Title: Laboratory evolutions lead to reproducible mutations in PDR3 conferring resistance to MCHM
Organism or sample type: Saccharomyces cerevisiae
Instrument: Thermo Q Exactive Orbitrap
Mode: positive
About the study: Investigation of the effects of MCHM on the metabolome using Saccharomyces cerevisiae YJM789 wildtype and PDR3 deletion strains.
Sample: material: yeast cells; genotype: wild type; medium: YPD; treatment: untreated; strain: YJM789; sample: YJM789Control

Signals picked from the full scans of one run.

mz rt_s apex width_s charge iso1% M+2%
263.139 67 2.5e6 4 1 16 -
118.066 67 1.9e6 5 - - -
184.986 67 1.6e6 23 - - -
377.146 67 1.5e6 4 1 16 -
93.071 67 9.1e5 5 - - -
103.055 67 8.6e5 4 - - -
179.118 67 8.0e5 5 - - -
144.081 67 7.4e5 4 - - -
54.035 67 7.1e5 35 - - -
145.170 67 6.7e5 31 - - -
162.092 67 5.2e5 5 - - -
228.008 67 3.5e5 15 - - -
230.114 67 3.3e5 4 - - -
349.184 67 1.9e5 55 - - -
189.980 67 1.7e5 16 - - -
314.342 67 1.4e5 17 - - -
329.157 67 1.3e5 10 - - -
262.180 67 1.1e5 11 - - -
373.172 67 9.3e4 6 - - -
112.018 68 2.5e6 12 - - -
132.531 68 1.8e6 14 - - -
298.115 68 1.1e6 3 - - -
57.046 68 6.3e5 9 - - -
100.012 68 6.1e5 26 - - -
132.035 68 5.6e5 16 - - -
176.128 68 4.3e5 4 - - -
120.026 68 2.1e5 12 - - -
107.967 68 1.2e5 5 - - -
306.191 68 9.5e4 6 - - -
186.981 69 6.3e5 25 - - -
90.508 69 6.3e5 12 - - -
393.223 69 5.9e5 5 - - -
152.057 69 5.5e5 5 - - -
91.006 69 5.3e5 27 - - -
223.989 69 3.8e5 24 - - -
216.982 69 3.6e5 26 - - -
132.033 69 3.3e5 14 - - -
230.077 69 3.2e5 5 - - -
323.091 69 2.8e5 6 - - -
181.015 69 2.5e5 21 - - -
64.015 69 2.0e5 21 - - -
289.163 69 1.8e5 23 - - -
328.321 69 1.6e5 18 - - -
146.093 69 1.5e5 16 - - -
116.082 69 1.3e5 8 - - -
358.368 69 1.3e5 12 - - -
188.979 69 1.2e5 6 - - -
270.316 69 1.2e5 20 - - -
388.394 69 9.9e4 13 - - -
284.170 69 8.8e4 7 - - -
58.066 70 1.9e6 5 - - -
139.988 70 5.2e5 23 - - -
153.041 70 4.7e5 4 - - -
230.248 70 4.3e5 18 - - -
173.079 70 2.9e5 51 - - -
202.083 70 2.7e5 6 - - -
469.204 70 2.4e5 10 - - -
286.311 70 1.9e5 16 - - -
248.174 70 1.7e5 3 - - -
360.290 70 1.5e5 67 - - -
130.065 70 1.5e5 30 - - -
132.003 70 1.2e5 14 - - -
258.109 70 2.5e6 4 - - -
118.091 70 1.5e6 5 - - -
264.108 70 1.4e6 3 1 13 -
314.085 70 1.1e6 5 1 14 -
285.083 70 8.0e5 3 - - -
277.086 70 3.7e5 5 - - -
276.119 70 3.6e5 3 - - -
280.091 70 3.6e5 3 - - -
110.522 70 3.4e5 8 - - -
336.067 70 3.3e5 6 - - -
138.078 70 3.0e5 11 - - -
248.088 70 2.6e5 3 - - -
238.071 70 2.5e5 5 - - -
527.246 70 2.3e5 4 - - -
133.033 70 2.0e5 16 - - -
344.316 70 1.7e5 18 - - -
175.955 70 1.6e5 23 - - -
207.018 70 1.3e5 17 - - -
165.983 70 1.1e5 10 - - -
218.979 70 1.1e5 7 - - -
383.277 70 1.0e5 8 - - -
244.093 71 1.0e6 6 - - -
245.077 71 6.6e5 4 - - -
256.082 71 3.2e5 5 - - -
346.234 71 3.2e5 5 - - -
359.156 71 3.1e5 4 - - -
316.114 71 2.6e5 3 - - -
300.290 71 1.4e5 29 - - -
103.070 71 1.4e5 20 - - -
131.163 71 1.3e5 13 - - -
158.191 71 1.1e5 10 - - -
272.259 71 1.1e5 6 - - -
391.208 72 7.4e5 3 - - -
379.208 72 4.3e5 3 - - -
227.010 73 3.3e5 19 - - -
211.144 73 3.1e5 18 - - -
201.984 73 2.4e5 8 - - -
378.151 73 1.9e5 3 - - -
246.243 73 1.3e5 8 - - -
157.989 73 1.0e5 11 - - -
365.157 73 9.7e4 11 - - -
132.045 73 9.3e4 7 - - -
384.115 74 2.0e6 3 - - -
175.087 74 1.5e6 10 1 10 -
156.113 74 3.2e5 6 - - -
583.309 74 2.6e5 4 - - -
372.347 74 2.4e5 18 - - -
330.337 74 1.6e5 14 - - -
200.238 74 1.2e5 7 - - -
523.324 74 8.6e4 3 - - -
185.984 74 1.5e6 18 - - -
263.139 74 1.3e6 5 1 17 -
138.055 74 8.7e5 6 - - -
216.098 74 6.6e5 3 - - -
274.274 74 4.6e5 18 - - -
456.209 74 4.0e5 4 - - -
114.074 74 1.7e5 7 - - -
302.305 74 1.6e5 14 - - -
241.101 74 1.6e5 9 - - -
275.258 74 1.4e5 14 - - -
176.071 74 1.2e5 7 - - -
229.097 74 1.0e5 4 - - -
184.145 74 9.1e4 5 - - -
279.171 75 8.8e5 6 1 20 -
182.082 75 8.0e5 6 - - -
150.078 75 4.9e5 6 - - -
252.109 75 4.9e5 3 - - -
377.192 75 4.9e5 2 - - -
198.160 75 2.2e5 9 - - -
83.071 75 1.9e5 20 - - -
305.137 75 1.4e5 7 - - -
157.097 75 1.1e5 8 - - -
303.170 75 1.1e5 4 - - -
146.154 75 8.8e4 6 - - -
118.066 76 1.8e6 8 1 10 -
93.071 76 1.1e6 7 - - -
340.261 76 8.2e5 13 - - -
179.118 76 6.4e5 6 - - -
139.089 76 4.6e5 5 - - -
552.296 76 4.3e5 6 1 32 -
144.138 76 2.4e5 18 - - -
404.256 76 2.2e5 6 - - -
136.112 76 2.1e5 14 - - -
365.192 76 1.9e5 9 - - -
212.103 76 1.6e5 7 - - -
225.035 76 9.3e4 5 - - -
274.104 77 1.4e6 4 - - -
302.099 77 8.4e5 4 - - -
130.092 77 2.4e5 11 - - -
139.123 77 2.2e5 11 - - -
111.092 77 1.7e5 10 - - -
172.976 77 1.4e5 14 - - -
141.959 77 1.3e5 6 - - -
155.129 77 1.3e5 13 - - -
199.015 77 1.0e5 6 - - -
470.225 78 1.9e6 4 1 22 -
126.055 78 1.3e6 8 1 7 -
149.071 78 4.8e5 9 - - -
255.171 78 4.2e5 7 - - -
307.123 78 3.3e5 6 - - -
75.094 78 2.2e5 8 - - -
286.176 78 1.9e5 3 - - -
117.139 78 1.8e5 16 - - -
155.154 78 1.1e5 17 - - -
171.186 78 2.0e6 8 1 12 -
100.113 78 1.7e6 11 1 7 -
182.985 78 1.3e6 14 - - -
118.123 78 1.3e6 17 - - -
259.006 78 7.8e5 3 - - -
131.095 78 6.5e5 5 - - -
492.207 78 4.8e5 3 - - -
229.093 78 4.4e5 2 - - -
90.977 78 4.1e5 14 - - -
145.108 78 4.0e5 10 - - -
62.038 78 2.5e5 40 - - -
544.302 78 2.3e5 5 - - -
289.154 78 2.2e5 6 - - -
106.951 78 2.0e5 26 - - -
224.012 78 1.9e5 14 - - -
116.144 78 1.7e5 12 - - -
401.266 78 1.5e5 14 - - -
156.077 78 1.4e5 17 - - -
145.097 78 1.4e5 12 - - -
195.161 78 1.4e5 6 - - -
371.156 79 2.0e6 4 - - -
262.098 79 1.0e6 5 1 16 -
393.138 79 5.5e5 4 - - -
262.038 79 3.8e5 5 - - -
241.155 79 3.7e5 6 - - -
247.111 79 3.0e5 3 - - -
264.114 79 2.7e5 10 - - -
140.082 79 2.6e5 8 - - -
237.124 79 2.6e5 3 - - -
169.170 79 2.4e5 14 - - -
225.124 79 1.7e5 11 - - -
129.066 79 1.6e5 16 - - -
134.118 79 1.5e5 6 - - -
193.134 79 1.1e5 7 - - -
